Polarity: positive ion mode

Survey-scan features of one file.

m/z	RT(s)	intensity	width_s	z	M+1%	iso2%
243.900	646	3.5e1	28	-	-	-
149.943	650	2.6e1	11	-	-	-
145.964	651	6.0e1	105	-	-	-
158.973	652	4.9e1	27	-	-	-
141.968	652	4.0e1	15	-	-	-
243.903	654	3.4e1	19	-	-	-
141.005	657	3.9e1	11	-	-	-
112.021	658	6.5e1	7	-	-	-
154.976	667	2.5e1	23	-	-	-
241.898	667	2.1e1	10	-	-	-
111.026	668	1.5e2	4	-	-	-
112.024	668	4.5e1	16	-	-	-
184.998	671	5.7e1	74	-	-	-
241.903	672	2.2e1	12	-	-	-
187.937	673	2.8e1	16	-	-	-
185.936	676	2.1e1	24	-	-	-
101.972	679	4.6e1	132	-	-	-
243.901	680	3.6e1	52	-	-	-
142.998	682	2.8e1	12	-	-	-
111.025	686	1.2e2	5	-	-	-
112.024	686	5.1e1	5	-	-	-
111.526	686	2.3e1	3	-	-	-
182.974	692	2.7e1	54	-	-	-
111.025	699	1.4e2	11	-	-	-
184.999	699	4.7e1	13	-	-	-
112.024	701	6.9e1	7	-	-	-
241.904	701	2.3e1	10	-	-	-
111.528	701	2.1e1	11	-	-	-
158.973	702	3.4e1	44	-	-	-
100.515	703	2.6e2	562	-	-	-
186.993	705	2.9e1	13	-	-	-
137.975	708	2.3e1	13	-	-	-
140.999	711	5.1e1	15	-	-	-
241.900	715	2.2e1	16	-	-	-
100.966	718	2.2e1	9	-	-	-
484.416	723	3.7e1	4	-	-	-
187.940	724	2.2e1	11	-	-	-
184.998	725	5.5e1	99	-	-	-
133.985	725	4.3e1	62	-	-	-
141.968	725	4.0e1	8	-	-	-
440.383	725	2.7e1	16	-	-	-
484.409	726	2.6e1	6	-	-	-
141.002	742	5.4e1	41	-	-	-
111.025	744	1.2e2	27	-	-	-
112.023	744	5.5e1	10	-	-	-
186.994	745	2.8e1	9	-	-	-
186.987	751	3.5e1	10	-	-	-
101.079	752	2.7e1	39	-	-	-
279.176	757	2.6e1	11	-	-	-
149.034	758	5.3e1	9	-	-	-
276.074	758	2.8e1	8	-	-	-
143.002	759	2.5e1	21	-	-	-
182.974	762	3.6e1	17	-	-	-
245.896	762	2.2e1	44	-	-	-
243.897	765	3.3e1	9	-	-	-
101.514	766	5.0e1	464	-	-	-
100.018	768	5.4e1	97	-	-	-
182.972	772	3.8e1	12	-	-	-
182.976	773	3.4e1	10	-	-	-
184.995	774	5.2e1	6	-	-	-
111.025	775	1.7e2	9	-	-	-
112.024	775	6.5e1	7	-	-	-
111.526	775	2.2e1	7	-	-	-
112.022	777	4.9e1	9	-	-	-
139.997	777	3.4e1	48	-	-	-
101.079	777	2.5e1	14	-	-	-
141.968	779	2.8e1	7	-	-	-
186.993	779	2.6e1	11	-	-	-
133.984	781	3.8e1	14	-	-	-
100.966	783	2.3e1	22	-	-	-
145.965	785	4.9e1	66	-	-	-
101.973	785	4.2e1	74	-	-	-
186.989	785	2.4e1	8	-	-	-
113.970	788	4.1e1	8	-	-	-
101.016	792	4.2e1	154	-	-	-
141.001	793	4.4e1	10	-	-	-
186.991	796	2.3e1	4	-	-	-
138.989	801	6.3e1	367	-	-	-
133.985	801	4.4e1	30	-	-	-
113.973	801	3.2e1	61	-	-	-
111.527	808	2.6e1	7	-	-	-
112.023	809	6.5e1	12	-	-	-
243.900	809	4.6e1	44	-	-	-
702.571	813	2.1e1	5	-	-	-
243.898	816	4.4e1	6	-	-	-
702.582	819	3.1e1	10	-	-	-
139.995	819	2.8e1	9	-	-	-
133.982	820	3.1e1	19	-	-	-
142.999	821	2.1e1	9	-	-	-
184.997	825	4.9e1	69	-	-	-
614.527	826	3.8e1	9	-	-	-
224.000	826	2.5e1	6	-	-	-
112.024	829	6.4e1	6	-	-	-
111.025	830	1.7e2	7	-	-	-
182.974	830	4.8e1	55	-	-	-
139.998	830	3.1e1	10	-	-	-
111.527	830	2.4e1	8	-	-	-
526.461	831	2.4e1	13	-	-	-
746.608	832	4.8e1	24	-	-	-
526.468	832	3.0e1	11	-	-	-
482.430	833	2.3e1	5	-	-	-
702.579	834	6.5e1	12	-	-	-
658.549	837	6.4e1	28	1	43	-
746.598	837	4.3e1	9	-	-	-
243.900	838	4.8e1	20	-	-	-
101.972	839	3.5e1	16	-	-	-
141.968	841	2.3e1	8	-	-	-
570.486	842	6.2e1	8	-	-	-
140.996	844	5.4e1	11	-	-	-
117.969	844	4.7e1	15	-	-	-
145.964	844	4.2e1	56	-	-	-
615.525	844	2.6e1	14	-	-	-
526.462	845	5.5e1	17	-	-	-
570.495	845	5.4e1	22	-	-	-
182.976	846	4.7e1	14	-	-	-
141.004	848	3.9e1	9	-	-	-
139.996	848	2.8e1	8	-	-	-
243.897	849	3.8e1	6	-	-	-
245.899	850	2.6e1	10	-	-	-
138.987	851	4.2e1	26	-	-	-
482.429	851	3.4e1	11	-	-	-
101.078	852	3.5e1	41	-	-	-
703.581	852	2.8e1	6	1	29	-
614.525	857	6.0e1	5	1	29	-
243.903	857	4.7e1	8	-	-	-
133.981	857	2.6e1	9	-	-	-
570.489	859	5.3e1	22	-	-	-
184.995	861	3.4e1	7	-	-	-
139.997	862	2.9e1	8	-	-	-
527.471	862	2.2e1	7	-	-	-
101.973	863	2.4e1	28	-	-	-
482.435	865	3.4e1	17	-	-	-
245.894	868	2.4e1	10	-	-	-
140.000	868	2.1e1	6	-	-	-
111.025	869	1.1e2	11	-	-	-
702.571	869	2.5e1	9	-	-	-
149.941	869	2.1e1	35	-	-	-
184.998	870	3.0e1	34	-	-	-
615.514	872	2.2e1	6	-	-	-
367.213	872	2.1e1	5	-	-	-
614.523	873	3.8e1	17	-	-	-
117.968	875	3.6e1	16	-	-	-
570.498	877	2.7e1	17	-	-	-
139.995	877	2.3e1	23	-	-	-
256.279	881	1.2e2	5	1	23	-
427.403	885	4.5e1	27	-	-	-
270.296	893	1.0e2	6	-	-	-
282.295	897	8.3e1	7	-	-	-
245.897	899	3.2e1	12	-	-	-
117.969	900	3.7e1	10	-	-	-
427.410	900	2.4e1	8	-	-	-
147.945	901	2.6e1	12	-	-	-
614.523	901	2.5e1	5	-	-	-
111.025	904	1.6e2	9	-	-	-
112.024	904	5.2e1	9	-	-	-
145.968	905	2.5e1	13	-	-	-
149.944	906	2.5e1	22	-	-	-
117.968	908	6.3e1	32	-	-	-
427.402	908	3.0e1	8	-	-	-
526.468	908	2.3e1	13	-	-	-
184.997	909	3.4e1	13	-	-	-
139.996	909	2.8e1	19	-	-	-
115.972	911	1.5e2	45	-	-	-
182.974	911	6.5e1	56	-	-	-
658.558	911	2.8e1	20	-	-	-
243.901	912	7.4e1	64	-	-	-
338.364	914	2.6e1	24	-	-	-
243.899	916	7.1e1	9	-	-	-
182.974	916	6.5e1	56	-	-	-
101.514	916	4.0e1	43	-	-	-
101.016	916	3.5e1	51	-	-	-
113.973	917	4.1e1	36	-	-	-
138.987	918	5.9e1	48	-	-	-
133.984	918	4.2e1	44	-	-	-
224.002	918	2.3e1	9	-	-	-
184.998	919	3.6e1	21	-	-	-
669.339	919	3.0e1	6	-	-	-
100.019	921	6.4e1	42	-	-	-
141.972	922	2.6e1	7	-	-	-
371.126	923	3.7e1	4	-	-	-
537.187	923	2.1e1	6	-	-	-
145.965	924	3.7e1	32	-	-	-
570.494	924	3.2e1	18	-	-	-
927.300	928	2.2e1	22	-	-	-
391.313	930	2.3e1	32	-	-	-
715.246	932	2.3e1	7	-	-	-
271.289	933	7.0e2	7	1	25	-
256.281	933	4.9e1	5	-	-	-
240.285	933	4.5e1	6	-	-	-
149.945	934	2.6e1	15	-	-	-
614.523	935	2.7e1	24	-	-	-
526.463	938	3.0e1	20	-	-	-
391.310	939	2.5e1	21	-	-	-
406.349	941	2.4e1	14	-	-	-
149.943	942	2.6e1	4	-	-	-
245.890	943	2.5e1	7	-	-	-
484.441	944	4.7e1	6	-	-	-
485.432	944	2.3e1	12	-	-	-
338.362	945	2.9e2	11	1	29	-
384.369	945	1.9e2	11	1	29	-
